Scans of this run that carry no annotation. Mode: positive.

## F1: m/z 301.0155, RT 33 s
107.0590 9
108.0678 27
169.0623 9
185.0818 49
186.0893 100
187.0928 20
204.0318 11
221.0581 50
222.0605 10
223.0546 15

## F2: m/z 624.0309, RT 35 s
331.9535 2
393.9687 3
413.9745 2
455.9860 3
475.9915 3
477.9883 5
540.0038 12
558.0156 4
622.0283 100
624.0314 3

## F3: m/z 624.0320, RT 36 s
393.9686 3
413.9760 2
455.9854 2
475.9918 3
477.9871 5
540.0038 11
541.0060 2
558.0138 4
622.0286 100
624.0320 3

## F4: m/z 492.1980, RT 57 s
172.0442 100
190.0541 88
208.0649 43
266.0305 33
283.1307 39
284.0416 52
285.1279 61
302.0509 36
303.1380 57
379.1142 43

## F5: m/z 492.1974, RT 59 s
172.0440 100
190.0543 67
208.0653 34
266.0310 28
283.1325 39
284.0414 40
285.1274 67
302.0508 33
303.1390 72
379.1132 36

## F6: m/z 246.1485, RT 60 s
114.0896 14
133.0640 28
136.0731 67
142.0696 69
151.0748 100
152.0367 72
160.0804 33
170.0484 78
188.0588 37
206.0691 16

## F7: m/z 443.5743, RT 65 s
170.0249 71
214.0164 72
215.0184 50
232.0289 69
233.0410 50
281.0927 41
282.0977 85
283.0942 94
299.1042 100
300.1076 99

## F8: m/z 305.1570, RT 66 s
133.0641 15
142.0695 30
151.0747 100
152.0389 22
160.0813 32
170.0478 32
188.0577 11
190.1059 14
199.1130 37
305.1560 62

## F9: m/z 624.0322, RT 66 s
331.9545 2
393.9693 3
455.9846 3
475.9925 3
477.9883 6
540.0044 12
541.0062 2
558.0164 5
622.0283 100
624.0306 2

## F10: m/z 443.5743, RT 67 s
170.0261 48
215.0268 51
232.0280 47
233.0427 34
281.0935 52
282.0953 92
299.1064 38
300.1075 100
301.1075 61
328.1153 40

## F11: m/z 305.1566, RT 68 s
133.0649 21
142.0696 38
151.0744 100
152.0367 19
160.0804 25
170.0489 24
188.0589 15
190.1073 16
199.1142 47
305.1569 95

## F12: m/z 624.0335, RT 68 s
331.9538 2
393.9702 3
413.9756 2
455.9857 3
475.9921 3
477.9880 5
540.0049 11
558.0149 4
622.0286 100
624.0320 2

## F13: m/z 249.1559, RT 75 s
107.8897 10
115.9594 20
136.0731 100
137.0744 19
138.0064 9
148.0850 8
154.9427 8
165.9183 8
169.0541 8
207.9947 8

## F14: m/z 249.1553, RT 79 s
98.0276 11
112.0607 10
115.9602 18
136.0730 100
139.0522 11
155.0689 10
172.8824 12
175.1174 19
176.0883 11
177.0973 11

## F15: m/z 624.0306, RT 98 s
393.9702 3
413.9763 3
415.9710 2
455.9858 3
475.9925 4
477.9886 5
540.0046 14
558.0151 5
622.0286 100
624.0316 3

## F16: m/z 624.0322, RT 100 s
331.9520 2
393.9703 3
415.9714 2
455.9863 3
475.9911 3
477.9877 4
540.0046 11
558.0149 4
622.0290 100
624.0312 2

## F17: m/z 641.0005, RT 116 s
298.9895 13
299.0823 13
311.9541 12
439.5243 13
517.9974 17
529.2639 13
599.9451 17
602.0226 100
603.0095 24
622.0289 23

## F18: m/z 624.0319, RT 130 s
393.9692 4
413.9753 2
415.9722 2
455.9860 2
475.9916 3
477.9871 6
540.0036 12
558.0141 5
622.0289 100
624.0308 2

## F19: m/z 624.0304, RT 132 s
331.9529 2
393.9685 3
455.9858 2
475.9917 3
477.9875 4
540.0038 11
541.0066 2
558.0148 4
622.0283 100
624.0310 2

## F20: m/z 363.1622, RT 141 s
110.0721 5
120.0786 5
129.1013 6
185.1176 4
215.1365 3
228.1431 5
284.2252 3
305.1564 59
306.1599 8
363.1614 100

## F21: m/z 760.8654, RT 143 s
169.0931 45
240.1278 41
241.0771 26
342.1214 100
360.1316 23
413.1571 58
431.1648 22
444.2336 27
541.2870 20
612.3179 21

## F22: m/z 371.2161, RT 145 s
110.0682 12
120.0763 12
133.0805 100
147.1106 12
151.0909 9
172.9839 9
175.0957 11
177.1066 38
180.9932 9
253.1500 16

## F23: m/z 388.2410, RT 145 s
133.0810 100
157.1245 5
177.1061 53
185.1240 8
205.0847 18
221.1284 5
239.1378 9
283.1647 6
327.1886 7
371.2131 18

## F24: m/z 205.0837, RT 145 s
100.9868 35
124.9848 28
126.0388 15
139.0468 52
145.0115 100
146.0150 14
161.0580 66
163.0225 43
183.0714 37
189.0366 67

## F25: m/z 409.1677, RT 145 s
130.0794 3
136.0676 4
189.0389 4
189.1147 4
220.1006 3
277.0858 3
349.1688 13
350.1745 4
407.1730 48
409.1698 100

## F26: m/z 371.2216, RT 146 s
89.0563 7
117.0862 5
129.0972 8
133.0824 100
134.0876 15
177.1080 34
197.1245 5
228.1759 5
239.1405 6
371.2203 6

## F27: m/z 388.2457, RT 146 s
133.0828 100
134.0857 7
161.0606 5
177.1075 52
183.0740 10
205.0866 30
221.1323 7
239.1438 4
327.1936 6
371.2173 15

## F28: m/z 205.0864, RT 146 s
100.9877 30
126.0409 20
139.0477 27
145.0128 100
146.0163 11
161.0616 40
163.0227 44
183.0728 27
187.0241 12
189.0394 49

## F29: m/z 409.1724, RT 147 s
120.0778 6
129.0997 5
150.0338 5
169.0926 4
170.0571 4
233.0579 4
349.1755 28
350.1790 9
407.1783 100
409.1741 58

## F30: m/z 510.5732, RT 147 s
110.0689 74
136.0728 100
175.1150 58
201.0818 24
209.0980 40
266.1201 30
337.1901 37
365.1840 25
417.2360 24
488.2704 44

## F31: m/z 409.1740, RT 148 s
129.1000 11
130.0592 7
132.0767 7
159.0870 14
170.0571 16
239.1231 9
349.1752 48
350.1777 9
407.1799 100
409.1779 18

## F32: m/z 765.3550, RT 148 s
110.0687 100
136.0810 29
175.1140 33
181.1055 34
209.0981 76
337.1917 64
365.1843 60
408.2277 33
436.2191 28
765.3495 44

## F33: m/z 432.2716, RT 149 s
133.0830 100
134.0861 10
177.1083 60
205.0861 5
221.1328 10
227.0986 20
283.1690 5
371.2184 5
415.2426 18
416.2505 5

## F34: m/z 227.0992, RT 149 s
100.9886 35
139.0476 36
142.9977 17
145.0139 100
161.0604 55
163.0241 57
183.0728 73
189.0392 81
205.0864 28
207.0495 58

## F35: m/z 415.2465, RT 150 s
110.0679 5
129.0986 5
133.0827 100
134.0861 13
147.1035 5
175.0896 4
177.1076 50
178.1075 5
283.1646 5
371.2114 4

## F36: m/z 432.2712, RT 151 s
89.0582 7
133.0826 100
134.0859 9
177.1073 47
178.1101 5
221.1325 12
227.0984 10
283.1657 5
371.2169 5
415.2438 16

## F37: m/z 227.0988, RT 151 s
100.9875 37
114.0879 32
139.0470 35
145.0133 100
161.0602 46
163.0242 27
183.0734 25
189.0381 65
205.0845 26
207.0479 44

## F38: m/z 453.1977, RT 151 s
120.0773 4
129.0973 3
185.1260 4
187.1387 4
227.0526 3
268.1295 3
393.1985 29
394.2005 8
451.2036 100
453.1992 49

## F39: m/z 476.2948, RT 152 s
133.0822 100
134.0856 8
175.0926 6
177.1077 58
178.1108 5
221.1326 9
249.1102 13
283.1677 4
459.2683 17
460.2692 4

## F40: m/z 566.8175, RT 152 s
129.0984 28
173.1236 100
201.1185 39
213.0792 22
216.1274 22
230.1070 38
231.0928 18
248.1186 19
257.0962 48
381.1098 17

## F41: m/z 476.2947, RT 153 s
133.0821 100
134.0842 9
175.0907 4
177.1068 63
178.1100 8
221.1316 9
249.1088 10
265.1562 5
415.2395 6
459.2637 19

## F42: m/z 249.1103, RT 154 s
100.9870 50
139.0477 35
145.0130 100
161.0585 43
163.0215 57
189.0383 93
207.0474 37
227.1000 30
233.0629 95
249.1119 26

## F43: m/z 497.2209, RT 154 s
110.0663 5
136.0708 4
187.0994 6
233.0511 4
249.1514 5
271.1249 5
437.2248 20
438.2322 5
495.2257 100
497.2226 73

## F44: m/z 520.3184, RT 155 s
131.0653 6
133.0819 100
155.0762 6
175.0915 5
177.1069 62
178.1103 5
221.1316 14
265.1563 5
271.1226 13
503.2910 18

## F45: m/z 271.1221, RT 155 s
139.0473 25
145.0125 66
161.0596 52
163.0219 37
189.0372 76
207.0468 51
227.0956 24
233.0623 100
249.1102 26
271.1235 42

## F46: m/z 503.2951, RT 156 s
89.0566 5
117.0856 5
133.0826 100
134.0859 11
157.0151 5
175.0908 8
177.1071 40
178.1072 4
239.1418 5
329.0721 4

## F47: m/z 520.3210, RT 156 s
127.0834 7
133.0824 100
134.0866 10
155.0789 7
175.0914 7
177.1076 49
195.1182 6
221.1343 11
327.1887 5
503.2922 19

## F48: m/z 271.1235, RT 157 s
100.9875 34
145.0126 94
161.0593 55
163.0237 51
189.0373 99
205.0856 37
207.0482 66
227.0952 37
233.0639 100
271.1235 34

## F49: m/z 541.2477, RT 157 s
110.0678 21
141.0980 16
156.0727 16
255.1342 16
271.1166 16
293.1378 15
311.1364 15
481.2485 38
539.2529 100
541.2493 88

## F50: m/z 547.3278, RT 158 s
89.0585 3
131.0685 10
133.0845 100
134.0868 11
175.0933 5
177.1102 50
178.1137 4
179.1196 3
221.1363 7
327.1963 4

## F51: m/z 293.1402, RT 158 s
145.0158 84
161.0627 39
163.0253 32
189.0412 82
207.0509 48
233.0666 100
251.0764 36
271.1250 52
277.0928 41
293.1398 50

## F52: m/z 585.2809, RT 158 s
120.0791 3
129.1001 6
141.0991 3
169.1300 2
214.1157 3
217.1103 2
287.1311 5
315.1541 2
583.2846 14
585.2800 100

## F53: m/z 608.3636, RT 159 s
131.0654 5
133.0809 100
134.0838 10
175.0899 10
177.1058 58
221.1307 11
309.1788 5
591.3364 22
592.3390 8
608.3633 6

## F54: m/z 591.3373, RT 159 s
110.0666 6
120.0756 6
131.0664 10
133.0807 100
134.0852 7
175.0903 11
177.1053 65
178.1098 7
185.1574 7
270.1737 8

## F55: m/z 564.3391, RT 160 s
120.0780 46
132.0745 34
133.0806 100
159.0765 44
171.0705 51
173.0855 46
175.1099 52
177.1041 78
229.1403 43
321.1479 33

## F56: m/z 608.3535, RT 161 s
120.0736 8
129.0952 10
133.0786 100
175.0860 15
177.1028 59
221.1261 19
265.1504 11
397.2291 8
591.3270 20
608.3513 9

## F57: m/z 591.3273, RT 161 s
120.0737 24
129.0953 31
131.0651 21
133.0785 100
157.0897 19
169.1244 25
177.1022 26
197.1190 27
213.1477 22
341.1356 18

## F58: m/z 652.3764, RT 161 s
131.0648 7
133.0791 100
134.0835 7
177.1022 72
178.1064 8
221.1263 18
265.1497 7
635.3486 25
636.3528 8
652.3751 11

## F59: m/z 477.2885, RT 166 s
129.0981 21
147.1080 22
155.0752 74
199.1737 95
200.1769 24
227.1685 42
256.1209 18
284.1139 100
307.6675 21
397.1940 33

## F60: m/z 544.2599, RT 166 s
120.0752 45
129.0975 31
147.1052 50
156.0066 100
181.0908 37
203.1094 37
248.1524 48
267.1042 40
285.0123 66
446.2452 33

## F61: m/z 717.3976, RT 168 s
272.1546 81
313.1444 100
331.1545 42
398.1960 45
426.2242 76
427.2210 43
497.2628 42
515.2729 66
586.3062 57
717.3945 44

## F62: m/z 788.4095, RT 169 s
197.1246 29
242.1446 56
259.1707 26
272.1549 100
370.2004 54
419.2175 73
489.2710 32
517.2657 69
518.2682 26
788.4127 29

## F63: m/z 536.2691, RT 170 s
104.0503 19
120.0778 45
129.0990 16
206.0952 50
248.1560 20
251.1151 100
252.1182 19
279.1123 31
349.1996 22
446.2511 53

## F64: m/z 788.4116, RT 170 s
178.0306 48
242.1442 78
259.1718 52
272.1558 100
370.2016 51
419.2173 84
489.2668 41
517.2626 72
769.2340 38
788.4120 39

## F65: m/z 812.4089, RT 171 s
120.0782 18
171.1098 14
199.1044 43
233.1624 23
261.1570 31
318.1619 100
330.1764 35
348.1880 23
465.2273 17
812.4099 13

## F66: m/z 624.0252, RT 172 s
331.9503 2
393.9653 3
413.9717 2
455.9819 3
475.9873 3
477.9828 5
539.9995 12
558.0088 4
622.0225 100
624.0258 3

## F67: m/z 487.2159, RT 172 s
156.0452 86
159.0890 37
181.1152 36
212.1102 100
213.1083 28
214.1494 30
227.1144 28
229.1518 88
245.0658 29
256.1254 28

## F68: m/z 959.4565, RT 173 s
199.1092 28
295.1115 49
318.1666 100
408.1963 95
465.2386 29
477.2192 36
495.2272 31
624.2835 31
642.3025 26
959.4573 26

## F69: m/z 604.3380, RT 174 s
129.1040 17
130.0483 18
133.0868 40
136.0775 17
177.1130 36
184.0740 20
269.1348 15
309.1712 18
336.1477 18
604.3361 100

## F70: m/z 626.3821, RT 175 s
102.0686 6
133.0866 14
173.1288 6
456.9907 7
478.9943 9
541.0131 16
559.0299 8
622.0357 6
623.0369 100
624.0364 45

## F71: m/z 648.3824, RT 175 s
102.0678 24
124.0811 15
133.0865 100
144.0806 20
155.1013 18
166.0920 18
173.1282 18
177.1140 38
202.1263 15
211.0807 18

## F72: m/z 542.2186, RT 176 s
145.0611 94
177.0323 32
216.1149 18
217.1188 19
231.0431 19
249.0954 100
250.0947 19
276.1446 30
292.1353 21
377.1552 29

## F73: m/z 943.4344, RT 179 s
199.1021 20
251.1156 25
279.1092 43
318.1577 100
319.1595 16
392.1901 17
461.2105 24
465.2223 19
495.1911 16
608.2745 21

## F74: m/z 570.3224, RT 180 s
104.1036 20
124.0755 15
133.0826 31
144.0723 40
155.0928 11
166.0848 17
177.1076 29
184.0683 100
412.1989 14
552.3123 10

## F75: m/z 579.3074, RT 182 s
102.0598 35
111.0646 39
133.0764 100
138.0582 32
144.0655 34
175.0769 36
177.0991 31
193.1129 25
211.0856 28
491.7264 28

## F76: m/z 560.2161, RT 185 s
162.0193 100
177.0317 49
179.0439 64
197.0795 42
207.1359 46
209.1494 39
308.0884 40
339.0950 40
367.1637 88
395.1577 43

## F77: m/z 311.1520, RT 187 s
109.0434 100
116.0474 16
166.0618 26
221.0622 38
222.0655 20
227.0684 40
234.0690 61
235.0899 20
247.0760 48
262.0985 63

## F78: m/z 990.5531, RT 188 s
227.1708 45
256.1371 28
284.1372 38
326.2390 65
397.3108 22
403.1951 100
425.3044 42
489.3029 42
560.3661 26
566.2543 40

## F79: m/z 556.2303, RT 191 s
145.0606 100
173.0924 9
177.0318 26
219.1376 10
249.0935 76
250.0983 14
251.1077 11
274.1057 12
292.1357 13
377.1507 21

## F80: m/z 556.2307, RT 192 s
145.0616 82
177.0309 32
216.1141 24
217.1184 16
249.0933 100
263.1237 18
274.1052 17
311.1468 23
377.1648 17
554.2405 22

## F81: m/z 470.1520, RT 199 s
222.0193 99
238.0664 35
248.0310 19
268.0233 100
269.0277 20
270.0420 20
278.0826 37
294.0403 24
294.1297 19
324.0885 25

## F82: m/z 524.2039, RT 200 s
145.0592 82
216.1112 40
218.0611 85
236.0720 47
246.1490 55
249.0939 100
274.1254 43
276.1400 38
292.1352 61
377.1513 98

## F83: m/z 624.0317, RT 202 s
393.9695 3
413.9756 2
455.9870 2
475.9923 3
477.9882 5
540.0046 12
541.0068 2
558.0148 4
622.0285 100
624.0313 3

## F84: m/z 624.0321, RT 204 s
331.9529 2
393.9692 3
413.9770 2
455.9855 2
475.9924 3
477.9880 5
540.0051 12
558.0151 3
622.0289 100
624.0331 2

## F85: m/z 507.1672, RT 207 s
133.0648 100
134.0672 17
189.0222 69
207.0318 76
225.0425 86
243.0521 71
282.0677 20
339.0898 18
357.0980 20
375.1057 26

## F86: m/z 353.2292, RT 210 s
139.1132 9
147.1166 11
155.0343 11
159.1185 13
249.1414 10
250.1087 10
255.0589 14
333.1677 9
351.2099 13
353.2295 100

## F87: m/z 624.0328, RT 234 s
331.9524 2
393.9698 3
413.9760 2
455.9873 3
475.9934 2
477.9882 4
540.0049 11
558.0151 4
622.0285 100
624.0311 2

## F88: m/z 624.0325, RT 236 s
331.9539 2
393.9699 4
413.9753 3
455.9862 3
475.9927 3
477.9871 5
540.0040 12
558.0142 5
622.0282 100
624.0326 3

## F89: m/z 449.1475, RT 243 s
141.0724 9
151.0152 9
163.0116 11
175.0156 15
337.0232 100
338.0260 19
350.2298 6
393.0847 83
394.0853 12
395.0966 9

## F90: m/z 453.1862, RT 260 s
129.1130 11
138.0532 13
227.9422 11
277.1909 18
317.1647 13
324.2412 12
328.9146 15
355.2324 11
433.2567 13
453.1840 100

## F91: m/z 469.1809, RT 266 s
133.0639 100
181.0875 13
240.0119 13
243.1323 13
319.1117 31
320.1143 19
341.2708 14
355.1514 15
361.0743 14
469.1847 43

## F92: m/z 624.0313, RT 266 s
331.9525 2
393.9700 3
413.9762 2
455.9854 3
475.9923 3
477.9883 5
540.0047 11
558.0147 4
622.0284 100
624.0315 2

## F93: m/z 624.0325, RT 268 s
393.9688 3
415.9703 2
455.9859 3
475.9924 3
477.9879 5
540.0048 12
541.0077 2
558.0143 4
622.0284 100
624.0308 3

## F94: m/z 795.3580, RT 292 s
184.0739 6
406.0012 4
407.2302 5
409.1725 100
410.1754 24
437.1921 11
453.1952 5
468.2452 4
534.2510 4
606.5463 5

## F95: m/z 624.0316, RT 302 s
393.9709 3
413.9745 2
455.9856 2
475.9930 2
477.9873 5
540.0036 13
541.0055 2
558.0150 4
622.0281 100
624.0305 2

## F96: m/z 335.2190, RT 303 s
125.0083 15
133.0608 21
151.1070 28
171.1176 16
184.0727 21
238.9630 18
295.1952 26
313.2029 31
317.2117 23
335.2180 100

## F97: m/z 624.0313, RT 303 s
393.9698 5
413.9772 3
455.9858 3
475.9920 3
477.9885 6
540.0044 14
541.0063 2
558.0144 4
622.0283 100
624.0306 3

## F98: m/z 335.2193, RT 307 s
91.0517 13
107.0840 21
133.0674 25
133.1005 17
149.0578 16
184.0608 14
191.1061 13
198.1327 15
294.2472 20
335.2187 100

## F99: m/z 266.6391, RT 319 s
104.1078 21
112.9893 55
118.9195 51
135.9235 30
136.9315 85
154.9398 28
162.9464 64
166.0652 16
180.9571 23
184.0749 100

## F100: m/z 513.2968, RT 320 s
104.1060 63
140.0690 11
146.9838 15
162.9457 10
176.9902 12
184.0713 15
311.2576 25
447.1877 10
457.2316 100
458.2332 16

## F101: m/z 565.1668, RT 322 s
104.1051 14
178.0652 18
179.0746 100
180.0816 53
184.0734 32
192.0797 68
277.1089 80
278.1107 16
289.1076 24
307.1247 19

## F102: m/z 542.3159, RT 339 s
104.1056 32
146.9802 22
184.0706 20
337.2688 16
338.2727 3
439.2162 3
483.2421 100
484.2443 23
502.3226 4
542.3134 16

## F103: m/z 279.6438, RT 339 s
104.1048 42
112.9886 34
118.9173 53
124.9983 23
136.9291 48
162.9439 53
180.9542 41
184.0697 100
192.9531 16
210.9656 25

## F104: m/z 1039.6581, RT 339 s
104.1055 12
184.0714 21
502.3228 5
503.3259 2
520.3339 100
521.3367 26
522.3392 5
534.3470 1
542.3140 2
1039.6584 10

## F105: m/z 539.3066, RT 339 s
104.1055 28
146.9796 17
184.0726 7
240.0951 3
337.1997 5
337.2684 15
439.2145 3
483.2415 100
484.2445 13
502.3228 7

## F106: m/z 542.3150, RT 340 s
104.1053 34
146.9801 30
184.0711 15
337.2690 13
338.2726 5
439.2145 4
483.2414 100
484.2452 27
485.2470 5
542.3130 13

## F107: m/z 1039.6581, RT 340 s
104.1053 15
184.0711 24
185.0739 2
483.2411 2
502.3210 6
520.3325 100
521.3359 26
522.3392 5
542.3129 4
1039.6556 7

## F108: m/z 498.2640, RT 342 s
98.9805 7
155.0044 17
173.0142 9
184.0660 7
239.2270 5
313.2621 100
314.2651 18
315.2676 2
326.2555 10
393.2240 4

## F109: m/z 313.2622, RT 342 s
81.9828 6
109.0959 8
145.0944 6
151.1059 7
164.1136 10
237.1367 6
275.1871 11
293.2000 100
294.2015 33
295.2091 6

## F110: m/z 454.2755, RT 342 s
95.0816 3
109.0971 5
239.2267 8
257.2370 9
280.2514 5
282.2668 5
311.2463 20
312.2503 6
313.2618 100
314.2642 16

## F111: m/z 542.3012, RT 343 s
104.1026 15
124.9954 8
166.0554 2
184.0665 100
185.0695 5
258.1000 2
483.2300 3
526.3109 5

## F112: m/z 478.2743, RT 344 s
107.0808 8
121.0954 7
147.1089 11
177.1566 6
184.0651 9
306.2675 23
308.2857 6
337.2599 100
338.2633 25
339.2754 14

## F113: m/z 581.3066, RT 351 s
98.9825 12
121.1016 12
155.0097 100
184.0740 55
203.0243 12
243.0208 24
247.2418 12
265.2523 12
339.2874 36
449.1945 17

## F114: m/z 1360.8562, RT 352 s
282.2763 2
313.2726 26
314.2752 5
393.2375 3
436.2801 18
437.2834 4
454.2916 100
455.2939 24
456.2953 5
907.5720 3

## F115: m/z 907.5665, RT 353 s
216.0594 4
282.2751 7
313.2699 100
314.2723 16
393.2345 10
436.2759 21
437.2787 5
454.2866 84
455.2897 16
456.2911 4

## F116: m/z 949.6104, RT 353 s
104.1054 8
184.0712 21
185.0735 1
478.3224 4
479.3250 1
496.3343 100
497.3361 25
498.3386 4

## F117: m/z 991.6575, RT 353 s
104.1057 21
184.0718 40
478.3226 11
479.3248 3
496.3364 100
497.0643 3
497.3373 58
498.3389 8
599.4304 3
991.6609 28

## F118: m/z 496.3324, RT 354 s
104.1059 50
124.9974 38
166.0590 18
184.0733 100
185.0725 40
258.1045 16
313.2669 33
478.3182 30
479.3206 8
496.3296 38

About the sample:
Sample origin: Homo sapiens
Mass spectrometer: maXis
Preparation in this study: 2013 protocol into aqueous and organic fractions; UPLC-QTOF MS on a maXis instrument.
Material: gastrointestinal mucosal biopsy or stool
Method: organic extract, maXis
Dataset: Human dataset
MassIVE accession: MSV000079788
